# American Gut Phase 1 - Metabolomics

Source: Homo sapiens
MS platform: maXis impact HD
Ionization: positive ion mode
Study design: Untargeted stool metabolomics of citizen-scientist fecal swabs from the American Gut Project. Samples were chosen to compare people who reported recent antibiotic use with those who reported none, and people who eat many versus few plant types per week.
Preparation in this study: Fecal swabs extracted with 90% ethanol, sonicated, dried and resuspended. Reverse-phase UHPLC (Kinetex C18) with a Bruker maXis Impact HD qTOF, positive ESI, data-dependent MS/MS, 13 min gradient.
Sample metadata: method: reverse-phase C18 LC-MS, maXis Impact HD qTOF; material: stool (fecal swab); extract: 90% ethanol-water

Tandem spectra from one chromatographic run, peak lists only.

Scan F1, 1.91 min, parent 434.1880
127.0841: 15 | 129.0552: 7 | 159.0606: 5 | 165.1062: 6 | 171.0530: 5 | 183.0908: 6 | 201.0673: 7 | 238.1119: 5
239.1693: 8 | 239.1919: 7 | 240.1684: 6 | 277.1249: 10 | 297.1721: 6 | 323.1540: 11 | 374.1762: 8 | 384.9886: 5
416.1718: 10 | 434.1874: 100

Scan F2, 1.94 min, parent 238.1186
88.9518: 5 | 103.0416: 4 | 115.0589: 7 | 125.0749: 10 | 133.0926: 5 | 137.0605: 5 | 147.0448: 5 | 149.0067: 6
154.0638: 5 | 195.1135: 100 | 196.1145: 16 | 210.1265: 8 | 214.9326: 6 | 219.2096: 4 | 222.1104: 5 | 225.0508: 4
231.9386: 5 | 238.1166: 94

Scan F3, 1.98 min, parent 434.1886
113.0668: 3 | 136.0630: 3 | 139.1247: 3 | 150.0030: 4 | 152.0712: 3 | 164.0010: 4 | 169.0962: 3 | 177.0001: 3
201.0700: 21 | 272.1421: 4 | 289.1730: 5 | 323.1573: 5 | 325.0445: 3 | 347.1620: 4 | 374.1708: 3 | 392.1837: 4
417.1560: 4 | 434.1869: 100

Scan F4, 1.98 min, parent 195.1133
84.0674: 8 | 107.0670: 10 | 133.0281: 6 | 133.0826: 5 | 135.0437: 21 | 154.9717: 6 | 163.0280: 8 | 164.0446: 6
167.1169: 12 | 176.9317: 5 | 195.1145: 100

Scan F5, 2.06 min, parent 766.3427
195.1138: 11 | 210.0429: 6 | 218.0686: 6 | 238.1185: 13 | 239.1190: 7 | 255.1419: 13 | 256.1456: 5 | 258.0638: 4
274.1072: 4 | 276.0799: 11 | 293.0882: 5 | 294.0766: 6 | 382.1416: 6 | 464.1750: 8 | 512.2027: 100 | 513.2046: 31
514.2108: 7 | 544.1726: 4

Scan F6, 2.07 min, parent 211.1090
86.0618: 11 | 125.0667: 8 | 126.0541: 17 | 143.9934: 8 | 164.0935: 4 | 165.0599: 7 | 165.1013: 46 | 167.1157: 8
170.0783: 6 | 183.9977: 7 | 189.0787: 5 | 193.0982: 6 | 195.1132: 58 | 211.1079: 100

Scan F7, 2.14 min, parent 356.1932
120.0664: 8 | 125.0725: 4 | 150.0921: 4 | 161.0951: 4 | 165.0530: 5 | 167.1149: 12 | 195.1137: 51 | 210.0515: 4
212.1367: 9 | 238.1233: 4 | 256.0691: 5 | 263.1201: 4 | 274.1252: 5 | 292.1020: 5 | 310.0510: 5 | 327.0786: 13
339.1591: 6 | 356.1923: 100

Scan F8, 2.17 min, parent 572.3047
183.0642: 6 | 206.1339: 7 | 238.1164: 8 | 269.1656: 12 | 270.1416: 13 | 276.1259: 15 | 285.1463: 6 | 298.1429: 8
317.1139: 11 | 328.1054: 7 | 358.1061: 7 | 375.2330: 8 | 416.2216: 11 | 526.3990: 7 | 554.2900: 8 | 555.2725: 10
570.2156: 11 | 572.3047: 100

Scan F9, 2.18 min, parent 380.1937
125.0735: 5 | 167.1163: 16 | 179.0221: 2 | 195.1118: 40 | 195.1438: 3 | 196.1169: 4 | 210.0295: 2 | 210.1185: 2
238.1172: 5 | 253.1185: 2 | 260.0415: 2 | 322.1475: 3 | 362.1826: 2 | 363.1655: 2 | 364.1109: 2 | 378.1540: 3
378.1816: 2 | 380.1927: 100

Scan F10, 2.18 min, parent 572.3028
123.0957: 5 | 129.1029: 8 | 147.0779: 9 | 154.0489: 5 | 185.0814: 10 | 186.1267: 5 | 193.1377: 5 | 258.1468: 9
264.1298: 5 | 269.1585: 7 | 276.1291: 7 | 337.1110: 5 | 344.1679: 6 | 387.0324: 5 | 416.2236: 7 | 444.2427: 7
552.2281: 7 | 572.3102: 100

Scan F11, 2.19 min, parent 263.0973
85.0405: 8 | 140.0147: 7 | 147.0799: 7 | 148.0766: 6 | 155.0198: 8 | 173.0886: 7 | 190.0387: 6 | 190.0764: 8
191.0535: 10 | 195.1140: 13 | 210.1250: 9 | 216.0695: 7 | 219.1264: 9 | 222.0619: 10 | 232.0806: 13 | 244.1141: 9
251.1162: 7 | 263.0962: 100

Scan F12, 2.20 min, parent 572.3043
102.0541: 5 | 159.1115: 6 | 165.1082: 4 | 169.0992: 5 | 195.0692: 6 | 212.0994: 4 | 253.1605: 5 | 262.1300: 6
270.1448: 7 | 286.1408: 8 | 290.1980: 4 | 317.1301: 6 | 398.2078: 4 | 416.2142: 14 | 516.2814: 4 | 556.2736: 4
569.2114: 7 | 572.3033: 100

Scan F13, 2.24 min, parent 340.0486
113.0153: 3 | 125.0701: 4 | 138.0123: 9 | 155.0384: 30 | 156.0391: 3 | 167.1160: 4 | 171.9990: 3 | 189.0267: 100
190.0304: 13 | 191.0205: 13 | 195.1125: 47 | 196.1170: 6 | 259.0794: 62 | 260.0804: 15 | 261.0758: 4 | 338.0488: 7
338.1809: 51 | 340.0489: 4

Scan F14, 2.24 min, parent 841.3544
85.0276: 13 | 97.0275: 8 | 113.0609: 13 | 127.0363: 9 | 143.0696: 57 | 144.0733: 8 | 145.0484: 13 | 146.0528: 8
183.0630: 7 | 185.0830: 28 | 203.0900: 100 | 204.0947: 10 | 221.1007: 63 | 279.1409: 44 | 280.1453: 8 | 383.1540: 38
658.0720: 7 | 680.8455: 9

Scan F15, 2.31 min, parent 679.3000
85.0263: 14 | 97.0331: 13 | 103.0355: 6 | 113.0588: 10 | 127.0387: 12 | 143.0695: 100 | 155.0711: 16 | 185.0802: 46
195.0637: 6 | 203.0900: 43 | 221.1008: 29 | 222.1076: 8 | 279.1451: 44 | 280.1443: 9 | 339.1545: 6 | 383.1494: 10
403.1832: 6 | 622.0335: 6

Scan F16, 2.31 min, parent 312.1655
123.0830: 7 | 137.0801: 8 | 153.0832: 6 | 155.0798: 29 | 160.0699: 6 | 161.0696: 6 | 179.1061: 6 | 195.1118: 10
212.0695: 9 | 229.1115: 7 | 251.0968: 6 | 252.1355: 9 | 253.1178: 14 | 256.0049: 7 | 270.1790: 15 | 310.0791: 6
310.1333: 7 | 312.1676: 100

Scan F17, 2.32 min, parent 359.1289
114.0941: 13 | 172.1028: 14 | 177.1151: 12 | 210.0984: 14 | 211.0867: 17 | 221.0876: 12 | 227.0631: 15 | 233.0721: 20
238.0952: 13 | 240.0746: 15 | 273.1294: 16 | 305.2310: 16 | 322.1346: 12 | 324.0987: 12 | 340.1629: 13 | 342.0969: 14
357.1831: 23 | 359.1295: 100

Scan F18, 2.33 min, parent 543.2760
129.1037: 7 | 137.1063: 14 | 182.0896: 6 | 201.1231: 6 | 229.1128: 8 | 240.1249: 6 | 258.1441: 7 | 286.1381: 15
287.1335: 6 | 291.0750: 6 | 298.1404: 8 | 304.1585: 10 | 315.1612: 7 | 335.1543: 5 | 412.1762: 7 | 515.2794: 6
541.2496: 10 | 543.2777: 100

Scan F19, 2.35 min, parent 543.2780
116.0412: 7 | 129.1030: 8 | 155.1153: 9 | 172.1292: 6 | 188.1143: 7 | 201.1191: 11 | 268.1365: 8 | 286.1435: 18
291.0753: 8 | 298.1396: 7 | 304.1484: 6 | 343.1579: 8 | 430.1841: 13 | 498.5388: 6 | 515.6973: 6 | 525.2630: 6
540.2252: 6 | 543.2795: 100

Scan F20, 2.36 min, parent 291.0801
86.0581: 12 | 138.0916: 7 | 144.1000: 9 | 145.0123: 6 | 162.0899: 6 | 177.0439: 5 | 195.0569: 9 | 196.1179: 5
200.1062: 9 | 220.0701: 5 | 231.1068: 10 | 251.0817: 7 | 258.0954: 7 | 265.0948: 7 | 273.1186: 13 | 289.0904: 75
289.1288: 6 | 291.0819: 100

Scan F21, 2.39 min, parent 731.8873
92.0663: 8 | 234.0632: 12 | 384.9199: 13 | 402.9856: 9 | 422.8730: 9 | 484.1836: 13 | 494.8477: 9 | 526.8430: 10
534.8577: 8 | 617.9651: 13 | 626.0478: 12 | 626.7558: 9 | 667.9279: 29 | 668.4342: 11 | 668.7587: 13 | 677.4653: 10
709.8735: 10 | 731.8884: 100

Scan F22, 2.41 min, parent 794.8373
385.8563: 7 | 422.8336: 6 | 467.7930: 10 | 474.7025: 7 | 528.8828: 11 | 554.8551: 9 | 557.8511: 8 | 600.8877: 7
615.7781: 7 | 652.7863: 11 | 653.7848: 14 | 664.8517: 9 | 685.3511: 10 | 730.8815: 37 | 731.4014: 9 | 743.8575: 9
785.8350: 7 | 794.8395: 100

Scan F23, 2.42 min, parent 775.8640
92.0696: 25 | 413.8155: 14 | 451.8250: 11 | 510.8618: 19 | 528.8726: 11 | 634.7831: 18 | 652.7953: 16 | 656.7848: 15
736.8490: 20 | 743.8626: 12 | 748.8438: 15 | 757.8542: 100 | 758.3510: 32 | 758.8563: 11 | 766.8571: 56 | 767.3575: 33
767.8667: 14 | 775.8648: 43

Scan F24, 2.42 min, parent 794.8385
166.8637: 19 | 422.8483: 17 | 485.7953: 15 | 510.8519: 22 | 528.8713: 16 | 558.8494: 13 | 584.8364: 15 | 587.7341: 18
601.9276: 14 | 602.8387: 23 | 619.3156: 12 | 634.7793: 13 | 652.7931: 67 | 656.7850: 18 | 685.3406: 13 | 730.8696: 46
731.3857: 23 | 794.8358: 100

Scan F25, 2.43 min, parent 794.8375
166.8673: 9 | 423.8092: 6 | 503.8039: 6 | 510.8586: 7 | 524.8831: 8 | 528.8102: 9 | 528.8705: 6 | 529.8813: 6
542.8820: 7 | 551.7117: 6 | 627.8144: 6 | 634.7805: 7 | 652.7979: 26 | 657.9125: 5 | 664.3386: 11 | 730.8779: 20
731.3740: 16 | 794.8386: 100

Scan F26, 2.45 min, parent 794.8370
166.8647: 8 | 253.9461: 6 | 257.9448: 6 | 411.8226: 6 | 423.7970: 9 | 510.8675: 8 | 528.8665: 19 | 546.8089: 8
587.7277: 7 | 634.7819: 10 | 652.7916: 26 | 653.7944: 7 | 665.3495: 8 | 725.8500: 6 | 730.8860: 19 | 731.8869: 8
778.8340: 6 | 794.8419: 100

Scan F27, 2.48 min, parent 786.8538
288.8913: 12 | 311.9400: 15 | 524.8857: 12 | 528.8741: 11 | 652.7922: 40 | 653.8026: 10 | 711.8539: 11 | 723.9023: 13
757.8535: 11 | 758.3543: 13 | 766.8586: 34 | 767.3527: 23 | 775.8710: 21 | 777.8503: 31 | 778.3433: 11 | 778.8505: 51
780.1815: 13 | 786.8485: 100

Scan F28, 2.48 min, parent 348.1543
84.0831: 10 | 86.0583: 8 | 138.0274: 10 | 157.0956: 10 | 167.1155: 12 | 195.0737: 11 | 195.1135: 100 | 196.1181: 19
197.8339: 10 | 199.0854: 8 | 214.1306: 9 | 235.1095: 7 | 316.1437: 13 | 330.1410: 37 | 331.1499: 24 | 346.1145: 10
346.2204: 14 | 348.1520: 24

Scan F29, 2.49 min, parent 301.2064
89.0591: 24 | 133.0853: 25 | 134.0892: 2 | 177.1123: 14 | 195.1228: 2 | 283.1749: 100 | 284.1793: 12 | 285.1784: 3

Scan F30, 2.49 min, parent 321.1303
195.1153: 4 | 261.1282: 11 | 319.1368: 100 | 321.1293: 22

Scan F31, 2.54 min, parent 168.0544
84.9620: 3 | 100.0246: 6 | 107.0894: 4 | 111.0786: 4 | 121.0636: 4 | 125.9895: 3 | 135.0783: 4 | 139.0532: 22
139.0729: 5 | 143.0044: 4 | 145.0244: 3 | 146.0388: 4 | 147.0375: 4 | 148.0547: 10 | 151.0978: 5 | 159.0300: 3
168.0545: 100

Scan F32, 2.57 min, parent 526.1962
120.0807: 9 | 146.0259: 14 | 146.0949: 6 | 222.0871: 12 | 240.0961: 14 | 249.1260: 8 | 278.0806: 7 | 279.0795: 6
293.0917: 9 | 318.1418: 7 | 324.1258: 7 | 361.0995: 7 | 365.1584: 8 | 490.1640: 7 | 498.2071: 11 | 508.1885: 45
509.1903: 16 | 526.1968: 100

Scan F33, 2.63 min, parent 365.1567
83.9044: 2 | 122.0635: 2 | 168.0706: 4 | 182.0804: 10 | 183.0838: 2 | 189.0468: 2 | 193.0509: 2 | 194.0815: 6
212.0930: 3 | 232.1161: 2 | 256.1191: 2 | 259.1109: 2 | 305.1246: 3 | 305.1551: 10 | 306.1613: 3 | 363.1617: 74
365.1574: 100

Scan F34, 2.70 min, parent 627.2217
172.0760: 5 | 182.0600: 3 | 199.0872: 3 | 200.0708: 12 | 217.0972: 7 | 241.1007: 9 | 259.1094: 28 | 283.1053: 10
301.1179: 100 | 302.1219: 22 | 303.1219: 5 | 319.1275: 4 | 323.1013: 21 | 324.1031: 10 | 541.0037: 3 | 623.0268: 6
624.0379: 26 | 625.0401: 6

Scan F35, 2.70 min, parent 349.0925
164.0704: 12 | 167.1194: 10 | 170.0822: 13 | 182.0814: 17 | 183.0848: 9 | 195.1113: 16 | 202.9636: 15 | 214.1250: 9
220.9721: 100 | 221.9748: 16 | 249.1185: 8 | 251.1270: 9 | 259.1027: 7 | 331.0844: 49 | 332.0895: 9 | 347.1391: 10
347.1647: 8 | 349.0963: 11

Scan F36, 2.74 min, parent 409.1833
136.0762: 1 | 164.0705: 1 | 195.1123: 2 | 200.0835: 1 | 217.0821: 1 | 232.1161: 1 | 250.1219: 1 | 266.1843: 1
294.2068: 1 | 349.1863: 3 | 363.1089: 1 | 383.0715: 1 | 389.2606: 1 | 389.2855: 1 | 390.2646: 1 | 402.0774: 1
407.1868: 17 | 409.1834: 100

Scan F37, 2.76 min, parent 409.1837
349.1837: 12 | 407.1889: 100 | 409.1877: 9

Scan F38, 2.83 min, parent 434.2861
89.0592: 34 | 90.0627: 2 | 133.0853: 39 | 134.0899: 3 | 177.1116: 20 | 221.1379: 7 | 265.1646: 3 | 309.1901: 2
327.2007: 3 | 371.2289: 3 | 415.2537: 100 | 416.2572: 20 | 417.2595: 5 | 432.2810: 32

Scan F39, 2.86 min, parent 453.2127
393.2099: 13 | 394.2142: 2 | 451.2152: 100 | 453.2165: 7

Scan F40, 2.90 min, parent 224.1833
88.0779: 5 | 116.0822: 2 | 117.0688: 1 | 126.0920: 3 | 139.0568: 1 | 141.1050: 1 | 150.1119: 2 | 151.1208: 2
183.1131: 2 | 200.1059: 1 | 201.0614: 1 | 206.1275: 1 | 206.1723: 2 | 207.1217: 1 | 215.1453: 1 | 215.1784: 28
216.1775: 2 | 224.1842: 100

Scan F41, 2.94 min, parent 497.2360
437.2356: 12 | 438.2408: 3 | 495.2413: 100 | 497.2388: 13

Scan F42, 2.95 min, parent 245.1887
88.0747: 3 | 119.0866: 1 | 126.0922: 1 | 131.0879: 1 | 159.0670: 2 | 185.1304: 1 | 186.0908: 2 | 198.0916: 1
200.1071: 4 | 201.1651: 1 | 206.1721: 22 | 215.1790: 8 | 224.1833: 4 | 228.1025: 4 | 236.1836: 18 | 237.1881: 1
243.0549: 1 | 245.1889: 100

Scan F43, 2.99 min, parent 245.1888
86.0953: 1 | 88.0768: 5 | 121.8646: 1 | 123.0795: 1 | 133.0994: 1 | 135.1097: 1 | 145.1023: 1 | 157.1057: 1
187.0811: 1 | 206.1730: 23 | 215.1774: 9 | 216.1819: 1 | 217.1811: 1 | 224.1830: 2 | 228.1849: 1 | 236.1837: 9
237.1811: 1 | 245.1883: 100

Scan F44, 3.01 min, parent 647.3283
124.0751: 8 | 136.0754: 10 | 164.0708: 56 | 165.0745: 7 | 182.0813: 100 | 183.0841: 10 | 305.1499: 10 | 306.1497: 3
323.1600: 65 | 324.1632: 11 | 325.1754: 12

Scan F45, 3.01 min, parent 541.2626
124.0774: 1 | 126.0896: 1 | 136.0732: 2 | 164.0716: 6 | 165.0713: 1 | 182.0808: 11 | 183.0869: 3 | 271.1284: 3
323.1665: 1 | 325.1731: 4 | 342.1353: 1 | 381.1384: 1 | 388.0520: 2 | 405.0770: 2 | 481.2616: 4 | 497.2258: 1
539.2661: 29 | 541.2627: 100

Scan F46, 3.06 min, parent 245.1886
88.0748: 2 | 126.0923: 1 | 206.1725: 13 | 207.1791: 1 | 215.1775: 7 | 216.1818: 1 | 218.1902: 1 | 224.1815: 2
236.1836: 12 | 245.1888: 100

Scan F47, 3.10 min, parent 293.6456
89.0610: 24 | 145.0140: 22 | 152.0645: 11 | 161.0631: 24 | 163.0259: 27 | 174.0723: 9 | 183.0766: 11 | 189.0447: 19
196.0784: 10 | 205.0921: 10 | 207.0535: 39 | 218.0999: 20 | 233.0677: 42 | 235.2941: 9 | 249.1129: 31 | 251.0815: 39
271.1327: 100 | 277.0951: 65

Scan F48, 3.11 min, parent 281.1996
112.1091: 3 | 173.1355: 3 | 176.1419: 3 | 183.1553: 3 | 184.1577: 2 | 213.1621: 10 | 214.1527: 9 | 222.1685: 8
223.1575: 5 | 228.1712: 3 | 230.1666: 2 | 243.1910: 2 | 251.1703: 39 | 260.1756: 14 | 271.1989: 2 | 272.1936: 20
272.6949: 10 | 281.1993: 100

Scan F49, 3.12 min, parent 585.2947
525.2881: 12 | 526.2924: 3 | 583.2942: 100 | 585.2967: 10

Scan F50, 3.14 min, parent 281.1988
172.0987: 2 | 191.1542: 1 | 213.1629: 8 | 214.1520: 4 | 215.1548: 2 | 222.1667: 4 | 223.1640: 1 | 228.1698: 2
243.1966: 3 | 251.1696: 34 | 252.1712: 3 | 260.1457: 2 | 260.1760: 10 | 261.1857: 2 | 272.1936: 16 | 272.6956: 6
273.1993: 3 | 281.1987: 100

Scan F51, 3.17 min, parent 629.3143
204.1442: 2 | 231.1106: 1 | 329.1776: 1 | 349.1869: 1 | 569.3179: 5 | 570.3198: 3 | 574.2891: 1 | 610.3036: 1
627.3190: 50 | 629.3162: 100

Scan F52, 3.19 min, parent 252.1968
112.1113: 4 | 123.0926: 2 | 128.0249: 2 | 153.0189: 1 | 156.0875: 1 | 170.0450: 3 | 176.1452: 2 | 185.1492: 7
193.1698: 1 | 194.1493: 2 | 202.1709: 3 | 213.1576: 2 | 222.1672: 42 | 223.1717: 3 | 231.1743: 23 | 239.1650: 1
243.1924: 16 | 252.1965: 100

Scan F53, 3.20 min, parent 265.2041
88.0754: 4 | 112.1109: 1 | 122.9600: 1 | 126.0902: 1 | 171.1099: 1 | 180.1346: 1 | 182.0497: 1 | 198.1584: 9
205.1639: 2 | 206.1725: 3 | 207.1626: 12 | 214.1674: 3 | 215.1804: 3 | 235.1761: 27 | 244.1805: 33 | 245.1801: 1
256.1993: 3 | 265.2043: 100

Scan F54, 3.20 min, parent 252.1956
81.0679: 2 | 112.1113: 3 | 128.0271: 2 | 153.0213: 3 | 162.0722: 2 | 176.1435: 3 | 179.1011: 2 | 185.1487: 17
192.1589: 2 | 193.1662: 2 | 194.1563: 10 | 201.1652: 3 | 202.1607: 2 | 213.1599: 2 | 222.1673: 45 | 231.1713: 10
243.1903: 14 | 252.1965: 100

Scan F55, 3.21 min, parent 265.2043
88.0750: 2 | 112.1106: 1 | 145.1025: 1 | 198.1580: 4 | 205.1659: 1 | 206.1748: 1 | 207.1631: 7 | 214.1689: 1
215.1772: 1 | 235.1755: 17 | 236.1755: 1 | 244.1803: 22 | 245.1840: 2 | 256.1980: 2 | 265.2042: 100

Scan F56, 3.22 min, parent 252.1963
112.1097: 2 | 117.0957: 2 | 126.0919: 2 | 131.0863: 2 | 164.1464: 2 | 176.1440: 2 | 184.1576: 2 | 185.1478: 5
192.1551: 2 | 193.1661: 4 | 194.1541: 3 | 201.1609: 2 | 213.1648: 2 | 222.1680: 37 | 223.1738: 5 | 231.1731: 19
243.1918: 17 | 252.1967: 100

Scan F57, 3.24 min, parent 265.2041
88.0756: 2 | 112.1124: 1 | 198.1568: 4 | 205.1639: 1 | 206.1730: 2 | 207.1630: 5 | 214.1716: 1 | 215.1777: 2
235.1752: 14 | 236.1780: 1 | 244.1806: 25 | 245.1832: 2 | 256.1998: 2 | 265.2042: 100

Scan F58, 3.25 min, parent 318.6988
80.0537: 16 | 87.0443: 4 | 89.0592: 100 | 90.0633: 6 | 102.0669: 26 | 124.0796: 26 | 133.0853: 86 | 134.0888: 6
146.0936: 9 | 150.0923: 7 | 155.0994: 28 | 177.1117: 40 | 195.0896: 8 | 196.0939: 12 | 199.1249: 7 | 221.1373: 6
283.1067: 3 | 301.1529: 4

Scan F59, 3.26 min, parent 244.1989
84.0809: 1 | 88.0751: 8 | 110.0970: 3 | 145.1018: 1 | 173.1300: 1 | 198.1463: 4 | 206.1749: 3 | 208.1726: 2
210.8465: 1 | 214.1696: 25 | 214.2112: 1 | 215.1757: 4 | 223.1749: 27 | 224.1776: 3 | 234.1874: 1 | 235.1869: 2
236.1805: 2 | 244.1987: 100

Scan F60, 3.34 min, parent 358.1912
80.0525: 16 | 86.0970: 24 | 89.0590: 100 | 103.0400: 47 | 104.0423: 19 | 122.0657: 19 | 133.0847: 56 | 144.0774: 63
151.0665: 17 | 155.1014: 17 | 166.0899: 55 | 173.0768: 18 | 177.1127: 50 | 188.1033: 69 | 210.1173: 20 | 221.1357: 24
232.1270: 19 | 340.2089: 23
